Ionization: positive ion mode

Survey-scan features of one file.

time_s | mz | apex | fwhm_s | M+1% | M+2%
791 | 243.882 | 3.4e1 | 12 | - | -
792 | 340.358 | 1.6e1 | 9 | - | -
792 | 113.963 | 2.6e1 | 15 | - | -
793 | 100.010 | 1.7e1 | 11 | - | -
794 | 245.881 | 1.3e1 | 3 | - | -
794 | 429.315 | 1.3e1 | 2 | - | -
795 | 158.964 | 3.2e1 | 6 | - | -
795 | 113.013 | 2.7e1 | 10 | - | -
795 | 337.274 | 3.8e1 | 6 | - | -
795 | 145.956 | 2.5e1 | 6 | - | -
795 | 101.504 | 1.2e1 | 5 | - | -
795 | 284.910 | 1.2e1 | 6 | - | -
797 | 144.982 | 1.4e1 | 4 | - | -
798 | 182.967 | 3.1e1 | 3 | - | -
798 | 142.990 | 1.5e1 | 2 | - | -
798 | 101.006 | 1.0e1 | 7 | - | -
799 | 139.987 | 7.1e1 | 24 | - | -
799 | 184.983 | 5.4e1 | 16 | - | -
799 | 128.951 | 1.1e1 | 9 | - | -
800 | 531.387 | 2.5e1 | 9 | - | -
801 | 115.963 | 2.6e1 | 4 | - | -
802 | 157.082 | 2.5e1 | 6 | - | -
802 | 165.986 | 2.3e1 | 9 | - | -
802 | 100.014 | 1.6e1 | 5 | - | -
802 | 137.966 | 1.3e1 | 5 | - | -
802 | 241.886 | 2.0e1 | 4 | - | -
802 | 101.070 | 1.9e1 | 14 | - | -
803 | 140.997 | 3.6e1 | 11 | - | -
803 | 113.963 | 2.6e1 | 4 | - | -
804 | 111.518 | 4.9e1 | 55 | - | -
804 | 112.516 | 3.2e1 | 47 | - | -
805 | 142.990 | 2.2e1 | 5 | - | -
806 | 184.987 | 3.7e1 | 3 | - | -
806 | 243.885 | 3.4e1 | 13 | - | -
807 | 531.259 | 1.6e1 | 5 | - | -
808 | 223.987 | 2.3e1 | 5 | - | -
808 | 117.961 | 1.6e1 | 2 | - | -
808 | 290.601 | 1.3e1 | 5 | - | -
809 | 113.966 | 2.3e1 | 4 | - | -
809 | 154.964 | 1.4e1 | 7 | - | -
809 | 113.014 | 3.4e1 | 17 | - | -
809 | 137.964 | 1.6e1 | 5 | - | -
809 | 340.355 | 1.0e1 | 4 | - | -
810 | 539.184 | 6.3e1 | 6 | - | -
810 | 141.981 | 4.0e1 | 6 | - | -
810 | 443.329 | 2.9e1 | 11 | - | -
810 | 157.079 | 2.0e1 | 5 | - | -
811 | 158.964 | 2.4e1 | 5 | - | -
811 | 142.987 | 1.7e1 | 5 | - | -
812 | 100.009 | 1.8e1 | 19 | - | -
812 | 300.978 | 1.4e1 | 5 | - | -
812 | 138.967 | 1.4e1 | 6 | - | -
812 | 144.973 | 1.3e1 | 3 | - | -
812 | 178.988 | 1.2e1 | 3 | - | -
813 | 270.097 | 3.7e1 | 7 | - | -
813 | 466.257 | 3.2e1 | 7 | - | -
813 | 182.966 | 3.6e1 | 4 | - | -
813 | 290.609 | 2.9e1 | 6 | - | -
813 | 145.957 | 2.1e1 | 3 | - | -
814 | 145.951 | 3.1e1 | 6 | - | -
814 | 101.070 | 1.9e1 | 5 | - | -
814 | 506.249 | 4.9e1 | 9 | - | -
814 | 140.993 | 3.1e1 | 6 | - | -
814 | 115.964 | 2.8e1 | 13 | - | -
814 | 448.260 | 2.5e1 | 3 | - | -
814 | 537.185 | 2.5e1 | 12 | - | -
815 | 541.177 | 3.4e1 | 4 | - | -
815 | 243.884 | 3.3e1 | 4 | - | -
815 | 304.976 | 1.9e1 | 6 | - | -
815 | 482.411 | 1.1e1 | 4 | - | -
815 | 117.964 | 1.1e1 | 5 | - | -
815 | 607.164 | 1.0e1 | 4 | - | -
815 | 312.261 | 7.3e1 | 18 | - | -
815 | 100.013 | 2.0e1 | 3 | - | -
815 | 284.905 | 1.2e1 | 5 | - | -
815 | 300.983 | 1.0e1 | 4 | - | -
816 | 578.189 | 2.1e1 | 7 | - | -
816 | 142.991 | 1.7e1 | 10 | - | -
817 | 539.189 | 6.5e1 | 7 | - | -
817 | 483.266 | 5.4e1 | 12 | 18 | -
817 | 113.012 | 2.4e1 | 4 | - | -
817 | 537.198 | 2.0e1 | 5 | - | -
818 | 506.258 | 5.3e1 | 6 | - | -
818 | 541.187 | 3.6e1 | 15 | - | -
818 | 165.986 | 2.0e1 | 5 | - | -
818 | 144.981 | 1.6e1 | 3 | - | -
818 | 270.599 | 1.3e1 | 4 | - | -
818 | 443.322 | 2.5e1 | 5 | - | -
819 | 245.881 | 1.7e1 | 5 | - | -
820 | 117.959 | 1.3e1 | 4 | - | -
820 | 618.601 | 1.1e1 | 4 | - | -
820 | 241.887 | 2.0e1 | 5 | - | -
821 | 113.963 | 2.0e1 | 10 | - | -
822 | 245.877 | 1.8e1 | 5 | - | -
822 | 243.887 | 4.3e1 | 6 | - | -
823 | 182.964 | 3.9e1 | 9 | - | -
823 | 156.986 | 1.1e1 | 6 | - | -
823 | 101.008 | 1.0e1 | 10 | - | -
824 | 184.985 | 5.5e1 | 21 | - | -
824 | 113.014 | 3.1e1 | 8 | - | -
824 | 100.012 | 1.7e1 | 9 | - | -
824 | 137.965 | 1.3e1 | 3 | - | -
825 | 158.962 | 1.8e1 | 5 | - | -
827 | 243.887 | 3.5e1 | 4 | - | -
827 | 313.907 | 1.1e1 | 4 | - | -
827 | 512.408 | 1.0e1 | 5 | - | -
828 | 101.506 | 1.3e1 | 9 | - | -
828 | 540.557 | 1.0e1 | 5 | - | -
828 | 143.959 | 6.4e1 | 40 | - | -
828 | 751.515 | 1.6e1 | 4 | - | -
829 | 157.084 | 3.2e1 | 12 | - | -
829 | 580.583 | 1.1e1 | 10 | - | -
830 | 524.369 | 1.3e1 | 3 | - | -
830 | 115.964 | 2.8e1 | 25 | - | -
830 | 100.010 | 2.2e1 | 9 | - | -
831 | 186.978 | 3.1e1 | 5 | - | -
831 | 223.988 | 2.8e1 | 12 | - | -
831 | 158.962 | 2.1e1 | 5 | - | -
831 | 473.342 | 1.9e1 | 2 | - | -
831 | 113.959 | 1.5e1 | 4 | - | -
832 | 117.956 | 1.2e1 | 8 | - | -
832 | 424.376 | 1.0e1 | 4 | - | -
833 | 140.992 | 4.6e1 | 10 | - | -
833 | 101.072 | 2.1e1 | 8 | - | -
833 | 182.967 | 3.8e1 | 3 | - | -
833 | 341.264 | 2.3e1 | 5 | - | -
834 | 142.991 | 1.5e1 | 6 | - | -
834 | 576.530 | 1.0e1 | 7 | - | -
834 | 243.880 | 4.6e1 | 5 | - | -
834 | 245.881 | 2.4e1 | 3 | - | -
834 | 100.014 | 1.4e1 | 5 | - | -
834 | 311.264 | 1.1e1 | 4 | - | -
835 | 111.518 | 4.7e1 | 27 | - | -
835 | 144.986 | 1.7e1 | 5 | - | -
835 | 538.536 | 1.3e1 | 6 | - | -
835 | 630.585 | 1.0e1 | 6 | - | -
836 | 112.518 | 2.8e1 | 7 | - | -
836 | 141.952 | 2.2e1 | 5 | - | -
836 | 158.962 | 1.9e1 | 6 | - | -
837 | 140.995 | 3.8e1 | 5 | - | -
838 | 110.016 | 2.4e1 | 30 | - | -
838 | 241.886 | 1.9e1 | 8 | - | -
838 | 113.960 | 1.8e1 | 6 | - | -
838 | 243.884 | 4.9e1 | 6 | - | -
840 | 223.991 | 2.4e1 | 6 | - | -
840 | 564.544 | 1.5e1 | 12 | - | -
840 | 154.964 | 1.2e1 | 3 | - | -
840 | 632.589 | 1.0e1 | 3 | - | -
840 | 540.541 | 1.8e1 | 7 | - | -
840 | 144.980 | 1.6e1 | 5 | - | -
840 | 521.487 | 1.0e1 | 4 | - | -
841 | 524.506 | 1.0e1 | 4 | - | -
841 | 115.961 | 2.2e1 | 5 | - | -
841 | 536.526 | 1.0e1 | 3 | - | -
842 | 143.958 | 5.7e1 | 6 | - | -
842 | 466.440 | 1.8e1 | 4 | - | -
843 | 140.992 | 4.3e1 | 5 | - | -
843 | 592.579 | 1.6e1 | 5 | - | -
843 | 399.301 | 1.3e1 | 5 | - | -
843 | 113.967 | 1.1e1 | 4 | - | -
844 | 186.976 | 3.3e1 | 8 | - | -
844 | 137.965 | 1.2e1 | 6 | - | -
844 | 504.462 | 1.1e1 | 3 | - | -
845 | 485.110 | 6.8e1 | 5 | - | -
845 | 243.889 | 3.8e1 | 8 | - | -
845 | 145.955 | 3.1e1 | 12 | - | -
845 | 245.882 | 2.5e1 | 8 | - | -
845 | 256.909 | 1.9e1 | 7 | - | -
845 | 676.682 | 1.1e1 | 4 | - | -
846 | 524.512 | 1.4e1 | 4 | - | -
846 | 452.426 | 1.4e1 | 4 | - | -
846 | 445.106 | 1.3e1 | 5 | - | -
846 | 540.531 | 1.2e1 | 4 | - | -
846 | 156.991 | 1.5e1 | 3 | - | -
847 | 115.964 | 2.6e1 | 6 | - | -
847 | 100.011 | 1.8e1 | 5 | - | -
847 | 101.010 | 1.2e1 | 11 | - | -
847 | 658.494 | 1.0e1 | 3 | - | -
847 | 284.910 | 2.5e1 | 13 | - | -
847 | 443.336 | 2.4e1 | 3 | - | -
848 | 223.992 | 2.5e1 | 3 | - | -
848 | 138.968 | 1.4e1 | 3 | - | -
849 | 154.969 | 1.7e1 | 4 | - | -
849 | 449.353 | 1.0e1 | 4 | - | -
850 | 182.962 | 3.9e1 | 14 | - | -
850 | 620.600 | 1.5e1 | 5 | - | -
850 | 100.960 | 1.1e1 | 3 | - | -
850 | 660.659 | 1.1e1 | 3 | - | -
850 | 452.414 | 1.6e1 | 4 | - | -
850 | 546.489 | 1.4e1 | 4 | - | -
851 | 574.523 | 1.2e1 | 9 | - | -
851 | 291.896 | 1.0e1 | 5 | - | -
851 | 223.989 | 2.3e1 | 4 | - | -
852 | 634.632 | 1.6e1 | 4 | - | -
852 | 510.489 | 1.3e1 | 4 | - | -
853 | 608.610 | 1.6e1 | 5 | - | -
853 | 113.965 | 1.4e1 | 9 | - | -
853 | 508.490 | 1.2e1 | 5 | - | -
854 | 113.014 | 3.4e1 | 25 | - | -
854 | 157.081 | 2.4e1 | 4 | - | -
